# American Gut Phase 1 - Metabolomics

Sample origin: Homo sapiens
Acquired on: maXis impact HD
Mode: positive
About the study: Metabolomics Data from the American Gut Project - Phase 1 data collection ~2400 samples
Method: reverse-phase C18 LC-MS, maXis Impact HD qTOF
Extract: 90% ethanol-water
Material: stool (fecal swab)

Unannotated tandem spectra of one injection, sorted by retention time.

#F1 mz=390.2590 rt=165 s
388.2547 16
373.2313 4
372.2309 19
371.2271 100
327.1996 3
221.1381 5
205.0908 4
177.1115 18
133.0853 33
89.0594 32

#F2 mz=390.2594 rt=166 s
388.2542 16
373.2297 4
372.2303 20
371.2269 100
327.1996 3
221.1375 6
177.1113 17
134.0889 3
133.0854 36
89.0595 36

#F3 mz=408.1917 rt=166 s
408.1914 100
350.1859 4
349.1836 51

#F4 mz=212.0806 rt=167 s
212.0813 100
207.0560 7
201.8544 7
190.0664 8
189.0413 12
186.0816 7
183.0759 24
174.0741 9
167.1147 6
163.0293 8
161.0645 27
156.0938 10
151.0929 6
148.0567 10
135.1193 5
135.0793 8
124.0015 8
122.9735 4
117.0419 9
114.0907 10
95.0472 6
89.0583 6
88.0178 8

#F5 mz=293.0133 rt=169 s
293.0139 100
291.1738 10
289.0249 6
274.1007 7
273.0887 5
247.1465 6
238.9299 5
215.9785 6
189.0879 9
174.9808 6
158.0122 9
149.0204 7
139.9991 8
136.0845 7

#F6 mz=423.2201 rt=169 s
423.2195 100
421.2251 9
421.1703 65
421.1205 5
387.1423 5
382.1714 6
363.1642 10
362.9882 5
359.9933 5
291.0116 5
285.1963 7
274.0328 6
272.9863 6
271.0180 5
248.1180 9
238.0086 6
233.0768 5
232.0002 10
231.0541 5
223.1387 5
221.0179 9
204.1349 5
196.0574 5
165.0350 7
156.0093 5
135.0134 8
121.0234 6
117.0702 7

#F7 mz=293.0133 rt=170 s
293.0141 100
271.0301 8
270.0147 7
258.0277 9
239.1026 10
235.8335 11
223.9532 10
207.0306 10
193.1307 7
166.0697 5
166.0307 9
151.1100 6
102.0945 9
89.0570 8
87.0381 8

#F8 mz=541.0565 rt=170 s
273.0250 7
272.0331 17
271.0307 100
157.0119 4
156.0105 47

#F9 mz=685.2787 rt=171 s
416.2576 20
415.2533 100
271.0327 8
177.1112 8
156.0109 5
133.0850 18
89.0594 10

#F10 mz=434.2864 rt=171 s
432.2798 30
417.2593 5
416.2568 24
415.2530 100
371.2265 3
327.2003 3
227.1028 4
221.1367 6
177.1114 20
134.0893 4
133.0850 40
89.0594 35

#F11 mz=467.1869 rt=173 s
467.1863 75
465.1944 100
462.7729 3
453.2144 4
409.1583 4
407.1868 12
406.1445 3
404.0579 4
388.9426 3
388.0226 4
356.3119 4
344.6907 4
333.0632 5
327.1341 3
299.9687 3
264.1172 4
221.0714 4
219.0284 4
189.0388 4
156.0142 4
146.0827 3

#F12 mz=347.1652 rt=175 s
347.1679 100
345.1543 14
339.8155 2
329.1584 3
304.9789 3
297.1524 4
290.0995 4
289.0891 3
287.0213 4
286.8967 3
266.0585 4
261.1277 2
255.0271 3
247.0172 4
245.0342 4
229.1359 4
211.9275 5
199.1660 2
199.1017 4
186.0945 2
184.0425 2
183.0960 3
182.0798 2
179.0446 4
167.1266 2
135.0622 3

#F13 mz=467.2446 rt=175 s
467.2470 100
465.1919 66
439.6622 5
420.1779 5
407.1875 23
368.1172 5
349.1901 9
336.9521 5
317.0714 6
314.1664 6
308.1067 5
305.1583 7
300.9169 9
287.0081 6
283.0521 7
280.0666 5
278.1025 5
265.1064 5
263.1251 6
243.0524 6
237.0373 7
227.1220 5
227.0592 6
207.0784 6
184.1072 5
133.0887 5
116.0746 5
87.0407 7

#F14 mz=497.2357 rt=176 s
497.2356 100
495.2415 38

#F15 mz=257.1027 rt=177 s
257.1050 100
249.0352 13
241.2001 5
240.1965 28
239.1454 5
238.1530 5
235.0900 18
222.1873 16
220.0326 7
205.0103 12
204.0695 7
204.0076 7
185.1010 6
182.0561 13
178.9958 12
177.0942 5
176.9850 8
169.0503 6
162.9911 5
161.0636 6
161.0430 8
160.9877 7
160.0454 7
160.0161 7
147.0378 25
146.9977 6
138.0295 11
116.9605 9

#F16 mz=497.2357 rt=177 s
497.2354 46
495.2414 100
437.2345 8

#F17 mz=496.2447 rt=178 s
496.2439 100
438.2386 11
437.2363 58

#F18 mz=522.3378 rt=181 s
522.3362 6
520.3334 99
505.3132 4
504.3098 24
503.3070 100
459.2810 3
309.1905 3
265.1634 4
221.1374 6
177.1111 20
133.0851 39
89.0595 33
87.0443 3

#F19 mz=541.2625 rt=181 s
541.2631 100
539.2672 37
84.9587 1

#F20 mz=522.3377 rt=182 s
522.3362 4
520.3331 96
505.3124 6
504.3096 23
503.3062 100
309.1894 3
271.1301 4
265.1642 4
221.1371 8
177.1114 20
134.0885 3
133.0854 39
89.0593 34

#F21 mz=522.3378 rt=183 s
522.3384 5
520.3319 88
505.3096 5
504.3087 23
503.3054 100
459.2802 3
265.1648 4
221.1376 7
177.1115 21
133.0854 42
89.0594 42
87.0437 3

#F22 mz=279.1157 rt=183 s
279.1156 100
277.0963 8
257.1105 9
249.0410 29
247.1023 9
235.0877 9
227.1030 32
225.0896 33
219.0324 15
208.0721 8
208.0490 8
205.0164 11
204.0678 26
203.0796 18
189.0421 18
184.9104 8
183.0775 15
179.0015 11
168.0544 16
163.0286 11
161.0612 15
152.0577 10
147.0369 21
145.0182 11
138.0341 16
133.0750 8
131.9743 11
89.0617 13

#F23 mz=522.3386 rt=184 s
522.3417 4
520.3322 89
505.3131 3
504.3097 21
503.3069 100
459.2825 4
309.1892 3
265.1641 4
221.1374 7
177.1120 22
133.0855 41
89.0595 40

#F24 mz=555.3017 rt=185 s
555.2964 100
553.2460 55
553.1981 8
534.9043 3
523.2802 5
497.2479 4
495.2407 10
472.9722 2
462.2299 2
447.2766 2
438.2424 5
437.2325 5
436.2181 3
416.2534 3
355.9789 2
351.1423 2
349.1867 3
342.0721 3
330.0466 2
299.1603 2
299.0588 3
269.0261 3
261.1342 3
194.0048 2
179.1163 3
171.8206 5
139.0535 2
111.0825 2

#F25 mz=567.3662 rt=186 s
565.3621 47
564.3590 100
549.3370 7
548.3354 31
547.3322 78
309.1889 3
265.1630 4
221.1376 6
177.1116 22
134.0888 4
133.0854 49
89.0595 47
87.0438 4

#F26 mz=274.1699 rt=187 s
272.1639 23
271.0654 13
258.1843 10
252.9671 14
239.1648 12
239.1266 11
237.9956 24
221.1354 13
217.1103 15
207.9581 13
178.1145 15
177.1631 10
177.1079 52
163.1497 15
155.1020 24
153.0239 16
151.0998 19
146.0942 16
133.0847 89
131.0724 14
124.0796 74
108.0764 15
107.0720 15
102.0675 15
89.0578 100
88.9508 11
80.0532 53

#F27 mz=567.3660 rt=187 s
565.3627 46
564.3588 100
549.3387 8
548.3343 28
547.3336 81
265.1622 4
221.1379 7
177.1116 23
134.0892 4
133.0854 48
131.0704 3
89.0594 47
87.0436 3

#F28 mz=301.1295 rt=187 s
265.0563 70
259.7065 40
249.0395 86
247.1070 76
245.0191 37
238.0136 37
233.0657 67
231.0883 40
226.0743 40
222.0181 56
207.0529 45
205.0861 37
205.0000 41
204.0679 85
196.0821 39
192.0092 39
176.0530 44
168.0563 37
161.0435 40
153.1547 57
146.0386 40
138.0341 72
132.0344 41
126.0439 36
123.1086 35
111.0433 35
90.0645 36
89.0578 100

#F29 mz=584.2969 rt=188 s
584.2973 100
527.2923 2
526.2922 9
525.2872 42

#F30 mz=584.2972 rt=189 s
584.2963 100
527.2960 4
526.2866 10
525.2871 35

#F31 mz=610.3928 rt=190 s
610.3937 7
608.3853 100
592.3601 13
591.3592 47
221.1395 3
177.1114 12
133.0851 27
89.0594 24

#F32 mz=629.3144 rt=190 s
629.3161 100
627.3198 24
599.7830 1
456.7261 1
435.1566 1
315.6584 2
315.1581 2
271.1357 1
188.0673 1
140.0684 1

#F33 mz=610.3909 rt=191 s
610.3901 7
608.3857 100
593.3636 3
592.3610 13
591.3591 46
221.1373 3
177.1116 10
133.0854 22
89.0594 21

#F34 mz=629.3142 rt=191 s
629.3156 100
627.3190 37
315.1585 2

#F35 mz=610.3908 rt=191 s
610.3923 7
608.3862 100
592.3624 12
591.3593 44
221.1369 4
177.1111 9
133.0854 18
89.0596 17

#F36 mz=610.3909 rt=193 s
610.3880 9
608.3858 100
593.3641 4
592.3589 14
591.3600 40
177.1109 12
133.0857 25
89.0593 27

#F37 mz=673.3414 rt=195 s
673.3402 100
671.3468 30
657.3715 2
595.3282 2
520.8043 1
498.8902 1
458.7121 1
434.0344 1
373.0896 1
347.1603 1
272.1008 1

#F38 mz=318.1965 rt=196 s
316.1679 3
309.1918 4
267.1516 4
221.1341 6
219.1242 4
199.1237 4
178.1163 5
177.1122 27
175.0993 4
164.0994 3
155.0977 18
146.0933 14
134.0905 5
133.0841 87
124.0799 15
111.0754 5
102.0669 41
89.0592 100
80.0541 25

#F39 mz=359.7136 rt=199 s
351.7018 16
351.2002 50
340.2075 6
337.1680 11
329.1932 6
283.1774 4
277.0934 7
262.1255 4
254.1422 14
251.0806 5
233.0714 8
232.1306 13
221.1369 13
218.0977 4
210.1166 34
207.0543 5
196.0901 5
189.0454 6
188.1023 39
177.1115 27
166.0900 65
155.0985 5
144.0766 43
134.0868 5
133.0851 57
131.0714 4
90.0629 9
89.0593 100

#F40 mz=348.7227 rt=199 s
340.2127 16
265.1642 3
243.1523 9
222.1387 3
221.1377 21
210.1146 5
199.1246 12
188.1024 7
178.1170 4
177.1119 42
166.0918 19
164.1037 4
155.0989 21
146.0937 9
144.0764 12
134.0912 3
133.0853 93
124.0794 12
111.0725 4
102.0673 15
90.0618 3
89.0593 100
80.0543 10

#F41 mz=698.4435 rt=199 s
698.4439 7
696.4383 100
680.4162 8
679.4114 26
177.1117 8
133.0857 24
89.0594 24

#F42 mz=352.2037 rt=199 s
283.1773 4
261.1300 4
254.1307 4
232.1322 6
221.1387 10
210.1181 22
188.1023 49
178.1145 5
177.1106 32
175.0971 6
166.0899 61
145.0732 4
144.0769 56
134.0872 4
133.0842 39
122.0647 5
107.0694 5
90.0648 6
89.0597 100
87.0433 4

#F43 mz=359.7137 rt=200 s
352.7079 9
351.6972 15
351.2006 65
340.7110 6
337.6712 8
318.6950 7
309.1922 7
307.1748 5
283.1718 7
277.0901 8
261.1290 7
254.1380 14
240.1129 14
233.0691 16
232.1305 23
221.1382 13
210.1145 28
207.0577 8
189.0528 5
188.1031 89
177.1098 31
173.0780 5
166.0909 83
155.1002 6
144.0751 61
134.0897 8
133.0854 72
89.0601 100

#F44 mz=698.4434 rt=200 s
698.4450 6
696.4388 100
680.4139 9
679.4102 26
177.1109 10
133.0854 31
89.0590 27
87.0437 4

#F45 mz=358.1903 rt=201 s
358.1933 9
351.6952 17
351.2027 12
340.2115 29
329.1920 10
290.1137 12
271.1317 12
264.0999 8
255.0963 8
240.1532 8
233.0697 8
232.1273 21
226.1121 9
221.1397 14
210.1138 9
205.0852 9
177.1216 7
177.0510 7
155.1017 7
152.0358 8
151.0651 12
144.0791 17
139.0506 8
133.0869 41
128.1445 8
124.0806 10
90.0624 7
89.0595 100

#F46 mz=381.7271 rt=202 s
374.2111 4
373.7116 18
373.2131 54
371.2342 5
362.7252 10
362.2226 6
359.6880 4
359.1855 6
351.1988 10
277.1009 6
276.1565 7
254.1423 9
232.1291 17
221.1405 18
210.1172 31
207.0525 4
199.1239 5
188.1029 42
178.1158 5
177.1114 41
166.0902 55
155.0997 10
144.0771 45
134.0897 4
133.0853 73
124.0774 6
90.0633 5
89.0594 100

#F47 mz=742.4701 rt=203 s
742.4700 12
740.4650 100
724.4387 10
723.4382 18
177.1118 10
133.0852 19
89.0592 24
87.0446 3

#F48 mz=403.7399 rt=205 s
396.2285 6
395.7277 23
395.2276 61
385.2373 6
384.7378 14
384.2399 24
373.2117 6
351.1967 5
276.1555 6
265.1663 7
254.1447 16
251.0771 6
243.1517 7
232.1316 23
221.1352 14
210.1154 41
199.1244 9
188.1020 49
177.1121 59
175.0933 6
166.0895 46
155.0996 11
144.0772 39
133.0851 83
131.0682 6
124.0819 6
90.0631 6
89.0600 100

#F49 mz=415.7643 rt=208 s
413.7111 4
413.2052 7
406.7548 3
406.2492 11
309.1928 6
265.1613 7
243.1500 11
232.1285 9
222.1393 4
221.1375 12
210.1152 3
199.1256 14
188.1021 12
178.1152 3
177.1102 49
168.1041 5
166.0901 25
155.1001 18
146.0941 3
144.0766 9
134.0893 5
133.0856 78
124.0798 6
102.0692 5
90.0629 5
89.0593 100
87.0428 6
80.0537 6

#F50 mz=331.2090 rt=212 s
331.2085 100
329.6709 2
329.1909 14
317.2336 3
304.1537 2
295.1488 1
291.0646 2
289.1552 2
254.1150 1
223.0672 2
221.2252 2
216.0895 1
210.0920 2
190.1597 2
173.0927 2
171.0105 1
165.9660 2
153.0172 2
144.0781 3
141.0722 2
119.0481 2

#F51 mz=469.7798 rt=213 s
462.7682 6
461.7679 28
461.2664 65
459.8091 8
459.2985 12
458.7915 12
450.7753 8
450.2796 15
276.1543 16
265.1655 11
254.1427 24
243.1549 6
232.1295 14
221.1377 15
219.1176 6
210.1136 19
199.1251 17
189.0408 6
188.1043 37
178.1167 6
177.1120 66
166.0910 31
155.0949 9
144.0754 20
134.0877 11
133.0848 98
124.0786 6
89.0598 100
